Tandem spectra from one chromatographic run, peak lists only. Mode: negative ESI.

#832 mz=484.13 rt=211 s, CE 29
    306.08 ... 31
    350.28 ... 24
    364.09 ... 38
    366.16 ... 999
    367.11 ... 172
    376.04 ... 40
    394.00 ... 290
    395.08 ... 53
    406.09 ... 48
    424.10 ... 21
    466.22 ... 972
    467.19 ... 194

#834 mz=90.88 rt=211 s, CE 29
    60.90 ... 1
    72.88 ... 1
    76.92 ... 1
    90.85 ... 999

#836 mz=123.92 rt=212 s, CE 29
    59.81 ... 25
    61.79 ... 999
    79.19 ... 256
    79.86 ... 607
    90.87 ... 56
    103.93 ... 51
    104.78 ... 56
    105.78 ... 33
    123.85 ... 519

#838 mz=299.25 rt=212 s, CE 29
    142.93 ... 305
    149.03 ... 184
    164.95 ... 191
    180.98 ... 270
    183.01 ... 999
    193.02 ... 146
    201.16 ... 993
    202.10 ... 119
    210.99 ... 139
    219.16 ... 305
    263.16 ... 643
    264.24 ... 118
    281.21 ... 500
    282.16 ... 131

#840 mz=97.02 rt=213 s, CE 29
    52.72 ... 40
    96.81 ... 999

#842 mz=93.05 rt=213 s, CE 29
    72.90 ... 5
    89.88 ... 1
    92.78 ... 999

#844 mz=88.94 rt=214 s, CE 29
    70.88 ... 3
    88.74 ... 999

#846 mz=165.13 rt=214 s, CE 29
    73.81 ... 286
    74.78 ... 205
    86.74 ... 130
    92.72 ... 209
    100.84 ... 159
    102.87 ... 140
    120.98 ... 554
    132.71 ... 380
    133.99 ... 194
    135.94 ... 282
    136.95 ... 999
    146.96 ... 443
    148.95 ... 420
    164.82 ... 327

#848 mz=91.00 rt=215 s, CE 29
    59.93 ... 2
    73.05 ... 1
    90.74 ... 999

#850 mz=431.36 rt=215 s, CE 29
    124.86 ... 43
    187.03 ... 818
    188.12 ... 82
    261.03 ... 999
    262.15 ... 120

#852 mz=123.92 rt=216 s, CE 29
    59.81 ... 28
    61.77 ... 999
    79.00 ... 166
    79.76 ... 655
    90.87 ... 50
    91.75 ... 24
    92.93 ... 22
    103.92 ... 34
    104.75 ... 66
    105.77 ... 23
    123.85 ... 564

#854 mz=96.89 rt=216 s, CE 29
    52.83 ... 24
    96.72 ... 999

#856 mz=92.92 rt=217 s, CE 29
    60.98 ... 6
    72.88 ... 1
    73.93 ... 5
    92.79 ... 999

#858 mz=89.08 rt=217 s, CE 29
    70.95 ... 2
    88.70 ... 999

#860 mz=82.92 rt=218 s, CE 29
    81.94 ... 41
    82.66 ... 999

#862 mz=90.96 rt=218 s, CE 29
    71.93 ... 1
    90.71 ... 999

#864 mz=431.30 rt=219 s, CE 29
    124.96 ... 55
    187.01 ... 875
    188.05 ... 75
    261.06 ... 999
    262.01 ... 117

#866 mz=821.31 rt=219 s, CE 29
    666.39 ... 45
    698.32 ... 999
    789.36 ... 78
    803.32 ... 63

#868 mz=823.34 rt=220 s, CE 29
    698.36 ... 999
    699.29 ... 395
    700.34 ... 33
    789.33 ... 49
    790.26 ... 24
    803.39 ... 54
    804.35 ... 29

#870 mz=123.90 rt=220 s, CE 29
    59.95 ... 74
    61.81 ... 999
    79.16 ... 208
    79.85 ... 508
    90.80 ... 82
    91.88 ... 36
    103.76 ... 49
    104.84 ... 80
    123.78 ... 560

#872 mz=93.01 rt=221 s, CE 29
    91.85 ... 85
    92.73 ... 999

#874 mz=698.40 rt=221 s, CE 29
    666.34 ... 999
    667.30 ... 593

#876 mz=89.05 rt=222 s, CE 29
    87.96 ... 145
    88.80 ... 999

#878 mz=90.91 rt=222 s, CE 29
    70.93 ... 4
    90.73 ... 999

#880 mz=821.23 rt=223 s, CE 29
    624.36 ... 25
    656.30 ... 115
    657.29 ... 33
    666.37 ... 46
    698.35 ... 999
    699.44 ... 92
    771.40 ... 54
    789.36 ... 52
    803.30 ... 342
    804.41 ... 40

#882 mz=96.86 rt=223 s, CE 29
    52.76 ... 25
    96.74 ... 999

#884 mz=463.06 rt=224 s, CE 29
    208.99 ... 421
    253.02 ... 57
    445.14 ... 999

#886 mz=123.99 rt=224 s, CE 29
    61.67 ... 999
    78.12 ... 63
    78.99 ... 196
    79.73 ... 723
    90.63 ... 37
    103.98 ... 49
    104.84 ... 32
    123.89 ... 496

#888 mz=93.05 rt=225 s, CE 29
    73.89 ... 6
    92.74 ... 999

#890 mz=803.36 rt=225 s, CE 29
    727.43 ... 106
    728.52 ... 42
    759.44 ... 27
    771.43 ... 999
    772.40 ... 403

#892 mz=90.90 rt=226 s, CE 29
    89.81 ... 137
    90.74 ... 999

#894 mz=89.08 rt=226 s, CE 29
    87.91 ... 117
    88.82 ... 999

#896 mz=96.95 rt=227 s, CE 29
    52.06 ... 2
    52.72 ... 36
    96.76 ... 999

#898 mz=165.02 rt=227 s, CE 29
    73.66 ... 192
    74.81 ... 234
    92.81 ... 103
    100.74 ... 187
    101.95 ... 291
    102.91 ... 102
    117.83 ... 114
    120.99 ... 355
    132.95 ... 274
    135.96 ... 215
    136.97 ... 999
    146.97 ... 385
    148.94 ... 428
    165.05 ... 329

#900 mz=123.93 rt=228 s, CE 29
    61.67 ... 999
    62.65 ... 22
    77.73 ... 40
    79.56 ... 855
    90.79 ... 60
    103.87 ... 25
    104.90 ... 146
    123.90 ... 564

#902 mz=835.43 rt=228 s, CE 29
    712.29 ... 21
    771.48 ... 189
    772.57 ... 45
    803.42 ... 999
    804.38 ... 188

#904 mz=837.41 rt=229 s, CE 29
    712.48 ... 21
    771.40 ... 144
    772.48 ... 79
    773.44 ... 24
    803.36 ... 999
    804.40 ... 430
    805.33 ... 98

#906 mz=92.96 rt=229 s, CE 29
    60.91 ... 1
    71.88 ... 1
    72.88 ... 5
    73.94 ... 3
    74.96 ... 1
    92.83 ... 999

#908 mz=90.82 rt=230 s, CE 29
    88.91 ... 10
    90.75 ... 999

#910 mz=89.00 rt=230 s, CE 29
    58.90 ... 1
    88.81 ... 999

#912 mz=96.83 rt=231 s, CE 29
    52.71 ... 37
    96.71 ... 999

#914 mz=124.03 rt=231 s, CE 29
    59.87 ... 46
    61.74 ... 999
    79.16 ... 223
    79.82 ... 549
    103.85 ... 34
    104.81 ... 73
    123.78 ... 507

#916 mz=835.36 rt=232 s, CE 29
    712.30 ... 51
    727.42 ... 49
    771.31 ... 312
    772.47 ... 112
    803.33 ... 999
    804.35 ... 279

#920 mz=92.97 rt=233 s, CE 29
    91.84 ... 66
    92.82 ... 999

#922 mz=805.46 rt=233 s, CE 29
    650.31 ... 46
    682.30 ... 69
    683.32 ... 24
    729.30 ... 131
    730.38 ... 51
    773.48 ... 999
    774.42 ... 408

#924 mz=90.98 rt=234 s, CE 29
    89.85 ... 117
    90.70 ... 999

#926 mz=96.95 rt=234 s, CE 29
    52.72 ... 26
    96.62 ... 999

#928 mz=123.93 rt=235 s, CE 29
    61.71 ... 999
    79.57 ... 768
    90.88 ... 32
    104.86 ... 45
    123.87 ... 304

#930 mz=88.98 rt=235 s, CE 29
    87.79 ... 127
    88.79 ... 999

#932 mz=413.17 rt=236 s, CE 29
    240.96 ... 999
    241.91 ... 56

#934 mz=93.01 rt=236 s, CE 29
    72.91 ... 1
    92.72 ... 999

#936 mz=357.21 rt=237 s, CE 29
    236.96 ... 24
    240.92 ... 999
    242.04 ... 62
    357.16 ... 33

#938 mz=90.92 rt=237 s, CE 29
    88.74 ... 10
    90.87 ... 999

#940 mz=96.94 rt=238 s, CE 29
    52.64 ... 31
    96.75 ... 999

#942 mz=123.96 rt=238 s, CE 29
    61.61 ... 999
    79.63 ... 876
    80.68 ... 21
    90.92 ... 33
    91.79 ... 26
    104.03 ... 26
    104.89 ... 73
    123.80 ... 501

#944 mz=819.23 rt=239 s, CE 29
    257.12 ... 45
    301.14 ... 103
    337.15 ... 38
    517.21 ... 999
    518.30 ... 91
    696.29 ... 91
    697.27 ... 68
    743.40 ... 24
    747.38 ... 24
    775.34 ... 116
    776.41 ... 27
    787.43 ... 286
    788.49 ... 34

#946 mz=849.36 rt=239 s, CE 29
    726.29 ... 38
    727.31 ... 45
    771.39 ... 360
    772.51 ... 151
    803.40 ... 699
    804.42 ... 222
    817.43 ... 999
    818.50 ... 338

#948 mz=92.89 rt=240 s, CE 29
    91.88 ... 88
    92.82 ... 999

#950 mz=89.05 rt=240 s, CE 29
    70.93 ... 2
    88.79 ... 999

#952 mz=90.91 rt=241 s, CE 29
    89.92 ... 133
    90.77 ... 999

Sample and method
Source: Nicotiana tabacum
Run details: strain: White Burley; material: leaf; method: LC-MS negative ion mode, Thermo LTQ
Title: M-CMV infected Nicotiana tabacum
